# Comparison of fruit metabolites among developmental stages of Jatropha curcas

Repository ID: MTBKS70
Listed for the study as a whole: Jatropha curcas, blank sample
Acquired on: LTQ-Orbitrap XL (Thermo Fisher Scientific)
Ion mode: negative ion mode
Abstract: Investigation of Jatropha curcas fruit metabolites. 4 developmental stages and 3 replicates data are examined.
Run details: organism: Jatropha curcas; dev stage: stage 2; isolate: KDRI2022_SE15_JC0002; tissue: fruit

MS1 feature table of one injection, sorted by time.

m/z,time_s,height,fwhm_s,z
638.136,1713,1.7e5,12,-
877.329,1713,1.3e5,326,-
1417.291,1713,1.3e5,14,1
465.188,1715,1.8e5,9,-
253.056,1717,2.8e5,482,-
263.128,1717,1.4e5,11,-
571.287,1718,5.5e5,72,-
411.097,1718,1.0e5,145,-
615.151,1720,1.2e5,23,-
112.985,1726,1.2e5,30,-
572.290,1727,1.4e5,64,-
1321.646,1729,1.6e5,233,-
621.134,1733,1.1e5,19,2
1450.792,1733,1.1e5,76,-
133.014,1734,2.5e5,183,-
603.243,1736,1.4e5,14,1
752.377,1736,1.1e5,14,-
838.303,1738,1.7e5,9,-
449.274,1740,8.7e5,16,1
634.148,1740,1.3e5,12,-
511.159,1745,4.2e5,14,1
598.278,1748,3.4e5,9,1
395.206,1750,1.0e5,11,-
463.209,1754,2.6e5,12,1
449.274,1756,9.3e5,11,-
666.149,1756,1.2e5,30,-
225.065,1757,1.1e5,16,-
325.183,1759,1.2e5,97,-
607.251,1763,2.5e5,9,1
222.956,1764,5.8e5,877,-
442.924,1764,4.0e5,132,1
569.073,1764,3.6e5,395,-
876.327,1770,4.4e5,462,-
476.277,1770,4.2e5,47,1
112.985,1770,1.2e5,58,-
808.330,1771,1.3e5,11,1
341.196,1773,2.1e5,11,-
532.230,1773,1.7e5,9,-
615.152,1775,1.4e5,31,2
623.269,1777,2.8e5,14,1
